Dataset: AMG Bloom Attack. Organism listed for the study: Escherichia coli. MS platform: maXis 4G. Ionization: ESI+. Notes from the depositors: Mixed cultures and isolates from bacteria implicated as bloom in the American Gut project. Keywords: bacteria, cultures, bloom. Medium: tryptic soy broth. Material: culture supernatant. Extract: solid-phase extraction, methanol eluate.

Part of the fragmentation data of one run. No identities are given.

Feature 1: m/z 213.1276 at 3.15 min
| m/z | Relative intensity |
| ----- | ----- |
| 81.0616 | 3 |
| 82.0565 | 3 |
| 84.9486 | 3 |
| 86.0897 | 8 |
| 98.0518 | 4 |
| 99.0536 | 4 |
| 140.0602 | 3 |
| 174.0516 | 3 |
| 183.1292 | 3 |
| 184.1362 | 8 |
| 185.0584 | 4 |
| 186.1451 | 5 |
| 196.0777 | 3 |
| 213.1282 | 100 |

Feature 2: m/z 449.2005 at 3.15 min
| m/z | Relative intensity |
| ----- | ----- |
| 120.0698 | 6 |
| 123.0450 | 15 |
| 169.1184 | 12 |
| 179.1022 | 75 |
| 180.1059 | 9 |
| 207.0978 | 9 |
| 215.1198 | 100 |
| 216.1217 | 11 |
| 235.0868 | 80 |
| 236.0910 | 12 |
| 332.1309 | 5 |
| 403.1969 | 9 |
| 447.2177 | 4 |
| 449.2048 | 7 |

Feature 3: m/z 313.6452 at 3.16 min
| m/z | Relative intensity |
| ----- | ----- |
| 86.0887 | 21 |
| 116.0607 | 76 |
| 117.0626 | 5 |
| 160.0371 | 19 |
| 178.0470 | 96 |
| 179.0503 | 10 |
| 183.1342 | 6 |
| 188.0302 | 11 |
| 205.0561 | 5 |
| 206.0401 | 58 |
| 273.1143 | 100 |
| 274.1190 | 11 |
| 301.1078 | 61 |
| 302.1060 | 10 |

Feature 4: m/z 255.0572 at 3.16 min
| m/z | Relative intensity |
| ----- | ----- |
| 128.0385 | 5 |
| 154.0504 | 18 |
| 155.0532 | 8 |
| 179.0459 | 4 |
| 181.0615 | 56 |
| 182.0541 | 11 |
| 195.1046 | 3 |
| 209.0205 | 3 |
| 209.0548 | 23 |
| 210.0569 | 3 |
| 227.0637 | 84 |
| 228.0689 | 11 |
| 237.0477 | 9 |
| 255.0567 | 100 |

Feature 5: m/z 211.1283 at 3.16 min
| m/z | Relative intensity |
| ----- | ----- |
| 86.0882 | 11 |
| 98.0530 | 7 |
| 112.0963 | 1 |
| 114.0587 | 1 |
| 114.0818 | 5 |
| 121.0798 | 2 |
| 131.0788 | 1 |
| 138.1160 | 7 |
| 140.1331 | 1 |
| 154.0644 | 4 |
| 166.0046 | 2 |
| 177.1077 | 2 |
| 183.1372 | 11 |
| 211.1271 | 100 |

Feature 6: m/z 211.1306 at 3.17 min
| m/z | Relative intensity |
| ----- | ----- |
| 86.0908 | 12 |
| 93.0591 | 2 |
| 98.0528 | 13 |
| 114.0837 | 3 |
| 137.0607 | 2 |
| 138.1160 | 3 |
| 154.0623 | 8 |
| 154.1000 | 2 |
| 155.1454 | 5 |
| 166.1131 | 2 |
| 168.1274 | 3 |
| 178.0394 | 2 |
| 183.1362 | 5 |
| 211.1303 | 100 |

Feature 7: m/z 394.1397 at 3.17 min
| m/z | Relative intensity |
| ----- | ----- |
| 103.0306 | 25 |
| 156.0698 | 19 |
| 168.0682 | 19 |
| 180.0692 | 13 |
| 292.1139 | 24 |
| 304.1142 | 72 |
| 305.1146 | 15 |
| 316.1129 | 43 |
| 330.1288 | 19 |
| 334.1232 | 69 |
| 335.1240 | 15 |
| 376.1328 | 16 |
| 392.2065 | 34 |
| 394.1381 | 100 |

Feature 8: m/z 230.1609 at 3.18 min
| m/z | Relative intensity |
| ----- | ----- |
| 86.0893 | 69 |
| 87.0910 | 2 |
| 99.0725 | 15 |
| 109.0377 | 1 |
| 119.0499 | 1 |
| 131.8326 | 1 |
| 132.0933 | 100 |
| 133.0953 | 5 |
| 149.0574 | 1 |
| 171.1079 | 1 |
| 181.0897 | 3 |
| 184.1541 | 7 |
| 212.1519 | 2 |
| 230.1626 | 5 |

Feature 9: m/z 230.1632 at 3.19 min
| m/z | Relative intensity |
| ----- | ----- |
| 86.0909 | 66 |
| 87.0953 | 4 |
| 99.0740 | 19 |
| 132.0943 | 100 |
| 133.0975 | 9 |
| 181.0883 | 3 |
| 184.1611 | 9 |
| 212.1551 | 2 |
| 230.1636 | 5 |

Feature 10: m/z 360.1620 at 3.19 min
| m/z | Relative intensity |
| ----- | ----- |
| 116.0628 | 22 |
| 143.0607 | 25 |
| 156.0680 | 29 |
| 168.0708 | 28 |
| 202.1140 | 43 |
| 223.1702 | 34 |
| 230.1044 | 43 |
| 244.1166 | 27 |
| 270.1375 | 46 |
| 282.1352 | 36 |
| 283.1393 | 22 |
| 300.1454 | 65 |
| 314.1602 | 35 |
| 360.1624 | 100 |

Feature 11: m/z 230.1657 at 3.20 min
| m/z | Relative intensity |
| ----- | ----- |
| 86.0922 | 56 |
| 98.0651 | 1 |
| 99.0751 | 19 |
| 100.0802 | 3 |
| 105.0337 | 2 |
| 123.0871 | 1 |
| 126.0675 | 1 |
| 129.0867 | 1 |
| 132.0956 | 100 |
| 133.0990 | 7 |
| 181.0884 | 11 |
| 184.1657 | 6 |
| 196.0365 | 2 |
| 212.1014 | 2 |

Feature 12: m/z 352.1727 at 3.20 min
| m/z | Relative intensity |
| ----- | ----- |
| 86.0914 | 3 |
| 123.0502 | 10 |
| 135.0856 | 2 |
| 137.1027 | 3 |
| 150.0878 | 2 |
| 165.0962 | 2 |
| 179.0754 | 2 |
| 179.1109 | 59 |
| 180.1139 | 3 |
| 207.1025 | 4 |
| 235.0983 | 100 |
| 236.1020 | 11 |
| 306.1372 | 3 |
| 352.1730 | 48 |

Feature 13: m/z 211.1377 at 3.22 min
| m/z | Relative intensity |
| ----- | ----- |
| 86.0923 | 19 |
| 87.0956 | 2 |
| 98.0566 | 8 |
| 109.0963 | 1 |
| 114.0901 | 3 |
| 137.0575 | 2 |
| 138.1228 | 2 |
| 154.0707 | 3 |
| 155.0724 | 2 |
| 155.1465 | 2 |
| 156.0719 | 1 |
| 178.0421 | 1 |
| 183.1426 | 5 |
| 211.1377 | 100 |

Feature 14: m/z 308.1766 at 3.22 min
| m/z | Relative intensity |
| ----- | ----- |
| 91.0509 | 8 |
| 95.0480 | 3 |
| 109.0965 | 4 |
| 119.0441 | 10 |
| 123.0400 | 13 |
| 127.1077 | 8 |
| 136.0709 | 86 |
| 137.0724 | 6 |
| 147.0403 | 6 |
| 165.0495 | 45 |
| 166.0512 | 5 |
| 182.0759 | 100 |
| 183.0826 | 7 |
| 262.1713 | 3 |

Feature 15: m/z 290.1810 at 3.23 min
| m/z | Relative intensity |
| ----- | ----- |
| 110.0691 | 4 |
| 148.0815 | 6 |
| 168.0485 | 4 |
| 176.0820 | 6 |
| 204.0730 | 6 |
| 205.0826 | 8 |
| 206.0871 | 4 |
| 207.1328 | 3 |
| 247.1271 | 10 |
| 248.1359 | 54 |
| 249.1350 | 6 |
| 262.1892 | 5 |
| 288.1634 | 8 |
| 290.1819 | 100 |

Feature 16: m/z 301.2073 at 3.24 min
| m/z | Relative intensity |
| ----- | ----- |
| 83.0591 | 9 |
| 84.0420 | 23 |
| 101.0664 | 5 |
| 111.0562 | 4 |
| 129.0621 | 41 |
| 130.0472 | 100 |
| 147.0735 | 40 |
| 155.1430 | 7 |
| 172.1682 | 13 |
| 188.0667 | 4 |
| 213.0969 | 5 |
| 257.1613 | 5 |
| 284.1743 | 4 |
| 301.2099 | 4 |

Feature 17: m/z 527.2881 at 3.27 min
| m/z | Relative intensity |
| ----- | ----- |
| 144.0787 | 2 |
| 145.0650 | 3 |
| 172.0757 | 10 |
| 173.0772 | 3 |
| 185.0475 | 4 |
| 200.0704 | 100 |
| 201.0737 | 11 |
| 202.0742 | 2 |
| 229.1547 | 25 |
| 230.1592 | 4 |
| 271.1445 | 43 |
| 272.1476 | 6 |
| 299.1399 | 55 |
| 300.1419 | 11 |

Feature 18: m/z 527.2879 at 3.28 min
| m/z | Relative intensity |
| ----- | ----- |
| 86.0947 | 5 |
| 144.0803 | 2 |
| 145.0647 | 3 |
| 172.0756 | 12 |
| 200.0709 | 100 |
| 201.0736 | 20 |
| 229.1542 | 21 |
| 271.1447 | 26 |
| 272.1441 | 8 |
| 287.1508 | 3 |
| 299.1393 | 46 |
| 300.1418 | 5 |
| 303.1714 | 5 |
| 525.2308 | 2 |

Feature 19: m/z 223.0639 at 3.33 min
| m/z | Relative intensity |
| ----- | ----- |
| 153.0068 | 14 |
| 166.0758 | 11 |
| 178.1297 | 14 |
| 179.1197 | 11 |
| 190.9998 | 40 |
| 196.1350 | 11 |
| 196.9772 | 22 |
| 197.9693 | 11 |
| 200.0842 | 11 |
| 207.0317 | 13 |
| 208.0364 | 12 |
| 209.0131 | 100 |
| 210.0117 | 14 |
| 223.0631 | 53 |

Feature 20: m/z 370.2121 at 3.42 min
| m/z | Relative intensity |
| ----- | ----- |
| 86.0956 | 14 |
| 160.0512 | 9 |
| 178.0615 | 58 |
| 179.0665 | 5 |
| 183.1498 | 17 |
| 188.0460 | 7 |
| 206.0569 | 34 |
| 211.1459 | 11 |
| 229.1555 | 70 |
| 230.1576 | 8 |
| 273.1352 | 100 |
| 274.1391 | 15 |
| 301.1310 | 74 |
| 302.1332 | 14 |

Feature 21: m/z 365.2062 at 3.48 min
| m/z | Relative intensity |
| ----- | ----- |
| 94.0246 | 7 |
| 103.0532 | 4 |
| 107.0499 | 3 |
| 120.0806 | 5 |
| 131.0463 | 5 |
| 148.0754 | 75 |
| 149.0809 | 10 |
| 242.0821 | 61 |
| 243.0854 | 15 |
| 252.1188 | 7 |
| 266.1393 | 10 |
| 277.1584 | 4 |
| 363.1710 | 63 |
| 365.2065 | 100 |

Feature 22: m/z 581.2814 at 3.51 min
| m/z | Relative intensity |
| ----- | ----- |
| 86.0939 | 7 |
| 120.0795 | 6 |
| 213.1389 | 6 |
| 245.1142 | 6 |
| 284.1336 | 6 |
| 297.1396 | 7 |
| 306.1521 | 6 |
| 311.1350 | 5 |
| 395.6953 | 8 |
| 396.1980 | 8 |
| 531.7518 | 14 |
| 532.2478 | 10 |
| 572.7702 | 5 |
| 581.2827 | 100 |

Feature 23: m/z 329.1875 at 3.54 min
| m/z | Relative intensity |
| ----- | ----- |
| 94.0270 | 9 |
| 120.0804 | 7 |
| 120.0984 | 3 |
| 126.0345 | 3 |
| 130.0659 | 4 |
| 148.0747 | 100 |
| 149.0772 | 4 |
| 182.1007 | 7 |
| 182.9889 | 4 |
| 208.0970 | 81 |
| 209.0970 | 11 |
| 213.1551 | 4 |
| 246.0987 | 4 |
| 329.1877 | 100 |

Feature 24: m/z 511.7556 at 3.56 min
| m/z | Relative intensity |
| ----- | ----- |
| 124.9882 | 7 |
| 130.0667 | 7 |
| 171.1462 | 6 |
| 189.0073 | 6 |
| 219.0151 | 7 |
| 237.0321 | 8 |
| 245.1130 | 10 |
| 279.0338 | 9 |
| 280.0569 | 6 |
| 481.0953 | 6 |
| 500.2459 | 100 |
| 500.7451 | 41 |
| 501.2495 | 21 |
| 511.7538 | 7 |

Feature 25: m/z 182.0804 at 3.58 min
| m/z | Relative intensity |
| ----- | ----- |
| 86.0938 | 9 |
| 135.0919 | 8 |
| 136.0778 | 10 |
| 138.0731 | 14 |
| 139.0798 | 11 |
| 140.0714 | 8 |
| 146.0849 | 10 |
| 153.1461 | 11 |
| 154.1416 | 15 |
| 155.1164 | 19 |
| 159.9749 | 11 |
| 166.9120 | 8 |
| 169.0417 | 8 |
| 182.0786 | 100 |

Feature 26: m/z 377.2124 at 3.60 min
| m/z | Relative intensity |
| ----- | ----- |
| 120.0795 | 57 |
| 148.0748 | 41 |
| 166.0859 | 100 |
| 167.0919 | 12 |
| 174.0595 | 9 |
| 183.1465 | 9 |
| 184.1316 | 23 |
| 192.0777 | 25 |
| 220.0719 | 18 |
| 229.1555 | 29 |
| 256.0974 | 10 |
| 287.1504 | 59 |
| 315.1475 | 43 |
| 377.2170 | 34 |

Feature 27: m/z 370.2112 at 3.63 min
| m/z | Relative intensity |
| ----- | ----- |
| 86.0956 | 13 |
| 146.0347 | 13 |
| 166.0835 | 14 |
| 184.0971 | 37 |
| 188.0445 | 34 |
| 195.1169 | 12 |
| 205.0758 | 16 |
| 206.0561 | 49 |
| 211.1469 | 20 |
| 229.1546 | 100 |
| 230.1593 | 17 |
| 251.1030 | 30 |
| 273.1353 | 67 |
| 301.1296 | 51 |

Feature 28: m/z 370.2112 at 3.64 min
| m/z | Relative intensity |
| ----- | ----- |
| 86.0954 | 18 |
| 166.0861 | 11 |
| 184.0974 | 37 |
| 195.1135 | 23 |
| 206.0577 | 11 |
| 229.1544 | 99 |
| 230.1589 | 13 |
| 231.1257 | 15 |
| 251.1028 | 100 |
| 252.1082 | 17 |
| 273.1335 | 54 |
| 274.1375 | 14 |
| 301.1297 | 69 |
| 302.1300 | 11 |

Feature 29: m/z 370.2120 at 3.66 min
| m/z | Relative intensity |
| ----- | ----- |
| 86.1009 | 17 |
| 146.0335 | 15 |
| 166.0806 | 16 |
| 184.0987 | 46 |
| 195.1111 | 42 |
| 206.0615 | 21 |
| 214.0910 | 19 |
| 229.1535 | 64 |
| 231.1285 | 14 |
| 251.1023 | 100 |
| 252.1064 | 16 |
| 256.0557 | 15 |
| 273.1336 | 54 |
| 301.1290 | 54 |

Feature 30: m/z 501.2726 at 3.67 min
| m/z | Relative intensity |
| ----- | ----- |
| 119.0501 | 4 |
| 136.0751 | 100 |
| 137.0777 | 9 |
| 155.0831 | 4 |
| 184.1330 | 4 |
| 217.1311 | 11 |
| 229.1582 | 14 |
| 230.1664 | 6 |
| 245.1276 | 10 |
| 339.1746 | 4 |
| 383.2302 | 33 |
| 384.2221 | 4 |
| 399.2023 | 16 |
| 400.2083 | 4 |

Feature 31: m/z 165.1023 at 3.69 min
| m/z | Relative intensity |
| ----- | ----- |
| 84.9570 | 19 |
| 96.0778 | 13 |
| 106.0625 | 12 |
| 110.9746 | 12 |
| 118.0562 | 15 |
| 120.0762 | 17 |
| 122.0832 | 28 |
| 123.0883 | 14 |
| 134.0813 | 19 |
| 139.1189 | 29 |
| 147.0901 | 20 |
| 149.1138 | 16 |
| 162.0034 | 19 |
| 165.1036 | 100 |

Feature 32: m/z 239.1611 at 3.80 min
| m/z | Relative intensity |
| ----- | ----- |
| 97.0989 | 8 |
| 97.9905 | 11 |
| 98.0615 | 9 |
| 110.0695 | 10 |
| 120.0575 | 9 |
| 128.1149 | 9 |
| 165.0625 | 9 |
| 176.0362 | 13 |
| 179.0665 | 14 |
| 183.0421 | 9 |
| 194.9497 | 8 |
| 195.1101 | 14 |
| 198.1096 | 8 |
| 239.1606 | 100 |

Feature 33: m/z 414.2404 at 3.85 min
| m/z | Relative intensity |
| ----- | ----- |
| 118.0878 | 24 |
| 119.0865 | 19 |
| 144.0833 | 36 |
| 182.0959 | 11 |
| 197.1298 | 10 |
| 212.1429 | 100 |
| 213.1466 | 14 |
| 269.1636 | 27 |
| 297.1518 | 19 |
| 298.1553 | 14 |
| 300.1173 | 21 |
| 345.0930 | 10 |
| 412.2226 | 18 |
| 414.2361 | 49 |

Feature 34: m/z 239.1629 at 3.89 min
| m/z | Relative intensity |
| ----- | ----- |
| 126.0503 | 6 |
| 133.0602 | 9 |
| 165.0035 | 9 |
| 192.1423 | 4 |
| 199.0507 | 6 |
| 209.0865 | 14 |
| 213.0641 | 6 |
| 225.9636 | 6 |
| 236.0953 | 8 |
| 239.1625 | 100 |

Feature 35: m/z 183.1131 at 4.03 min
| m/z | Relative intensity |
| ----- | ----- |
| 91.0531 | 26 |
| 93.0216 | 24 |
| 140.1037 | 35 |
| 140.9533 | 26 |
| 155.1174 | 48 |
| 156.1456 | 34 |
| 156.1574 | 31 |
| 157.1336 | 27 |
| 159.0616 | 27 |
| 159.9686 | 29 |
| 161.9701 | 28 |
| 164.0732 | 57 |
| 169.0644 | 27 |
| 183.1161 | 100 |

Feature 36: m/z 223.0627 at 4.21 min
| m/z | Relative intensity |
| ----- | ----- |
| 107.0459 | 25 |
| 107.0867 | 25 |
| 114.9509 | 32 |
| 120.0811 | 32 |
| 130.0672 | 36 |
| 149.0263 | 31 |
| 160.9857 | 25 |
| 164.0794 | 27 |
| 164.9868 | 37 |
| 189.0200 | 27 |
| 191.0030 | 35 |
| 209.0053 | 100 |
| 216.9675 | 27 |
| 223.0641 | 79 |

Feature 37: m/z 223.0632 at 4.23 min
| m/z | Relative intensity |
| ----- | ----- |
| 120.0793 | 100 |
| 132.0784 | 39 |
| 142.9740 | 66 |
| 155.1172 | 50 |
| 164.0390 | 45 |
| 177.0420 | 66 |
| 177.9484 | 41 |
| 181.1299 | 73 |
| 186.9155 | 75 |
| 191.0011 | 52 |
| 195.1523 | 43 |
| 201.9202 | 39 |
| 207.0184 | 39 |
| 209.0091 | 52 |

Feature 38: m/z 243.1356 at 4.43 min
| m/z | Relative intensity |
| ----- | ----- |
| 98.0580 | 41 |
| 98.0701 | 34 |
| 120.0764 | 100 |
| 130.0619 | 60 |
| 153.0578 | 53 |
| 154.0733 | 48 |
| 156.0678 | 44 |
| 161.0605 | 51 |
| 201.1104 | 58 |
| 203.0822 | 59 |
| 224.0793 | 86 |
| 225.0925 | 34 |
| 225.1444 | 38 |
| 226.2073 | 58 |

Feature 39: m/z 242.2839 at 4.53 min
| m/z | Relative intensity |
| ----- | ----- |
| 85.0987 | 10 |
| 86.0969 | 5 |
| 97.0967 | 5 |
| 99.1217 | 6 |
| 112.0764 | 7 |
| 120.0796 | 12 |
| 121.0886 | 5 |
| 149.9602 | 5 |
| 156.0683 | 7 |
| 164.1054 | 6 |
| 197.1253 | 6 |
| 211.1420 | 5 |
| 225.1579 | 16 |
| 242.2860 | 100 |

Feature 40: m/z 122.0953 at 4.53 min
| m/z | Relative intensity |
| ----- | ----- |
| 80.0499 | 8 |
| 105.0691 | 100 |
| 106.0705 | 11 |
| 119.0273 | 10 |
| 122.0952 | 36 |

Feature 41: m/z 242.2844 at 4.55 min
| m/z | Relative intensity |
| ----- | ----- |
| 82.0643 | 7 |
| 84.0790 | 5 |
| 85.1007 | 5 |
| 86.0912 | 8 |
| 120.0807 | 7 |
| 122.0817 | 5 |
| 125.0699 | 5 |
| 140.0532 | 6 |
| 181.0785 | 5 |
| 195.9944 | 6 |
| 197.1247 | 5 |
| 225.1576 | 5 |
| 226.1604 | 10 |
| 242.2868 | 100 |

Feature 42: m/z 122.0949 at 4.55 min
| m/z | Relative intensity |
| ----- | ----- |
| 77.0357 | 8 |
| 79.0470 | 8 |
| 98.9895 | 8 |
| 99.9477 | 5 |
| 103.9211 | 3 |
| 105.0065 | 6 |
| 105.0683 | 100 |
| 122.0936 | 32 |

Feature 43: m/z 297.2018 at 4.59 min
| m/z | Relative intensity |
| ----- | ----- |
| 109.0388 | 12 |
| 123.0767 | 14 |
| 151.1158 | 13 |
| 182.0767 | 10 |
| 229.1041 | 10 |
| 254.2895 | 11 |
| 256.1216 | 10 |
| 257.2463 | 15 |
| 264.1321 | 16 |
| 269.1701 | 11 |
| 273.1726 | 13 |
| 275.2610 | 13 |
| 276.1577 | 14 |
| 297.2019 | 100 |

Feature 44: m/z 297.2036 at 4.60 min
| m/z | Relative intensity |
| ----- | ----- |
| 84.0766 | 7 |
| 98.9754 | 6 |
| 130.0654 | 5 |
| 139.0978 | 7 |
| 144.0731 | 5 |
| 167.0221 | 6 |
| 256.0615 | 6 |
| 257.2456 | 12 |
| 261.2195 | 9 |
| 273.0180 | 8 |
| 276.1434 | 11 |
| 279.2838 | 8 |
| 295.2249 | 9 |
| 297.2030 | 100 |

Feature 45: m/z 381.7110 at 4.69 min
| m/z | Relative intensity |
| ----- | ----- |
| 91.0515 | 13 |
| 119.0495 | 19 |
| 129.1013 | 40 |
| 136.0736 | 100 |
| 147.0434 | 21 |
| 181.1017 | 17 |
| 215.1404 | 23 |
| 239.1466 | 13 |
| 240.1372 | 15 |
| 260.1560 | 9 |
| 292.1292 | 11 |
| 343.2419 | 10 |
| 359.2037 | 11 |
| 381.7136 | 20 |

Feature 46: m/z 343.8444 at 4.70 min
| m/z | Relative intensity |
| ----- | ----- |
| 84.0792 | 94 |
| 85.0817 | 18 |
| 102.0529 | 31 |
| 110.0684 | 100 |
| 120.0820 | 28 |
| 129.0999 | 27 |
| 130.0838 | 39 |
| 244.1625 | 26 |
| 245.1578 | 18 |
| 272.1267 | 20 |
| 288.1500 | 21 |
| 320.1545 | 20 |
| 337.1817 | 21 |
| 343.8411 | 22 |

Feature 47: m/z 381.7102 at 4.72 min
| m/z | Relative intensity |
| ----- | ----- |
| 119.0483 | 19 |
| 128.0820 | 7 |
| 129.1000 | 19 |
| 136.0750 | 100 |
| 181.0954 | 30 |
| 215.1356 | 18 |
| 239.1495 | 19 |
| 240.1328 | 14 |
| 275.1025 | 8 |
| 283.1502 | 7 |
| 291.1754 | 7 |
| 292.1297 | 11 |
| 343.2348 | 7 |
| 373.1964 | 14 |

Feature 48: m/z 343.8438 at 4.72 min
| m/z | Relative intensity |
| ----- | ----- |
| 84.0789 | 57 |
| 110.0688 | 100 |
| 120.0789 | 49 |
| 129.1019 | 29 |
| 147.1087 | 27 |
| 166.0826 | 25 |
| 244.1621 | 45 |
| 274.1499 | 37 |
| 275.0673 | 24 |
| 288.6964 | 27 |
| 289.1080 | 26 |
| 320.1473 | 36 |
| 321.0907 | 23 |
| 343.8404 | 63 |

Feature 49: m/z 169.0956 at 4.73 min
| m/z | Relative intensity |
| ----- | ----- |
| 80.0521 | 5 |
| 84.0806 | 7 |
| 86.9625 | 5 |
| 114.0553 | 6 |
| 122.0813 | 6 |
| 123.0846 | 5 |
| 125.0669 | 5 |
| 133.0380 | 5 |
| 133.1003 | 5 |
| 138.1010 | 6 |
| 139.0851 | 5 |
| 141.0430 | 6 |
| 145.0526 | 8 |
| 169.0954 | 100 |

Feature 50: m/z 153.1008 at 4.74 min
| m/z | Relative intensity |
| ----- | ----- |
| 107.0604 | 5 |
| 123.0922 | 9 |
| 129.0196 | 4 |
| 135.0913 | 17 |
| 153.1017 | 100 |

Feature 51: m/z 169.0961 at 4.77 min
| m/z | Relative intensity |
| ----- | ----- |
| 80.0486 | 8 |
| 98.0606 | 7 |
| 109.0708 | 7 |
| 113.1002 | 6 |
| 118.0657 | 6 |
| 123.0906 | 7 |
| 135.0406 | 8 |
| 138.0142 | 8 |
| 138.0757 | 7 |
| 140.1254 | 5 |
| 141.1033 | 9 |
| 169.0949 | 100 |

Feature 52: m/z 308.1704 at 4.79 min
| m/z | Relative intensity |
| ----- | ----- |
| 84.0883 | 5 |
| 98.0594 | 8 |
| 124.0879 | 4 |
| 125.0712 | 19 |
| 130.0834 | 4 |
| 165.0580 | 5 |
| 167.1141 | 8 |
| 174.0789 | 4 |
| 195.1119 | 56 |
| 196.1166 | 12 |
| 223.1123 | 6 |
| 263.0939 | 5 |
| 295.1496 | 4 |
| 308.1717 | 100 |

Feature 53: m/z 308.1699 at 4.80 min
| m/z | Relative intensity |
| ----- | ----- |
| 98.0563 | 8 |
| 137.0567 | 9 |
| 152.0521 | 14 |
| 154.0163 | 9 |
| 166.0623 | 9 |
| 175.1314 | 9 |
| 195.1101 | 32 |
| 197.0637 | 16 |
| 239.1047 | 12 |
| 247.1506 | 10 |
| 291.0615 | 10 |
| 293.1805 | 11 |
| 305.0949 | 11 |
| 308.1733 | 100 |

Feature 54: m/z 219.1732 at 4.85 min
| m/z | Relative intensity |
| ----- | ----- |
| 84.9608 | 9 |
| 92.0576 | 7 |
| 98.9728 | 10 |
| 122.0719 | 7 |
| 139.0659 | 8 |
| 145.0981 | 8 |
| 156.0808 | 10 |
| 171.1395 | 10 |
| 174.1084 | 10 |
| 178.0723 | 8 |
| 188.1210 | 8 |
| 189.1387 | 8 |
| 211.0176 | 10 |
| 219.1761 | 100 |

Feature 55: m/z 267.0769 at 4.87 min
| m/z | Relative intensity |
| ----- | ----- |
| 84.0407 | 21 |
| 84.0780 | 33 |
| 87.0535 | 16 |
| 90.0461 | 13 |
| 100.0746 | 12 |
| 103.0564 | 14 |
| 114.0744 | 11 |
| 120.0805 | 35 |
| 172.9479 | 12 |
| 179.0970 | 14 |
| 203.0854 | 42 |
| 218.1346 | 13 |
| 221.0917 | 14 |
| 267.0769 | 100 |

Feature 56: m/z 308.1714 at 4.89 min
| m/z | Relative intensity |
| ----- | ----- |
| 76.9293 | 7 |
| 117.0618 | 7 |
| 125.0712 | 16 |
| 152.0650 | 7 |
| 172.0388 | 6 |
| 195.1110 | 49 |
| 213.0188 | 6 |
| 239.1012 | 6 |
| 244.0454 | 8 |
| 283.1715 | 7 |
| 287.1864 | 6 |
| 303.0844 | 6 |
| 304.0464 | 6 |
| 308.1737 | 100 |

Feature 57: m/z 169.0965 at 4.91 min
| m/z | Relative intensity |
| ----- | ----- |
| 98.0583 | 20 |
| 122.0864 | 6 |
| 125.0670 | 9 |
| 126.9485 | 7 |
| 126.9893 | 11 |
| 133.0594 | 7 |
| 137.0337 | 13 |
| 139.0864 | 7 |
| 141.0973 | 5 |
| 142.0983 | 7 |
| 152.0893 | 6 |
| 154.0663 | 10 |
| 157.0079 | 10 |
| 169.0992 | 100 |

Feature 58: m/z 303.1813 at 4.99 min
| m/z | Relative intensity |
| ----- | ----- |
| 121.0121 | 23 |
| 137.0067 | 23 |
| 153.0040 | 18 |
| 155.0175 | 33 |
| 171.0147 | 49 |
| 201.0087 | 10 |
| 209.1851 | 15 |
| 210.1239 | 18 |
| 217.0438 | 11 |
| 221.1005 | 24 |
| 237.0951 | 34 |
| 245.0499 | 12 |
| 281.0377 | 11 |
| 303.1797 | 100 |

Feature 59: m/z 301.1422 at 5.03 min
| m/z | Relative intensity |
| ----- | ----- |
| 111.0775 | 6 |
| 121.0831 | 13 |
| 180.0871 | 6 |
| 199.1079 | 9 |
| 207.0948 | 6 |
| 217.0509 | 7 |
| 234.9462 | 11 |
| 240.1271 | 11 |
| 257.0917 | 6 |
| 262.0954 | 14 |
| 285.2584 | 8 |
| 291.1065 | 8 |
| 299.1436 | 7 |
| 301.1428 | 100 |

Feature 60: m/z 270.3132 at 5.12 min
| m/z | Relative intensity |
| ----- | ----- |
| 86.0576 | 8 |
| 86.0945 | 9 |
| 100.1194 | 6 |
| 101.0650 | 10 |
| 112.1121 | 6 |
| 155.1534 | 9 |
| 183.1526 | 6 |
| 211.1459 | 18 |
| 240.0810 | 6 |
| 242.9141 | 6 |
| 247.1173 | 9 |
| 248.1215 | 6 |
| 257.1351 | 17 |
| 270.3137 | 100 |
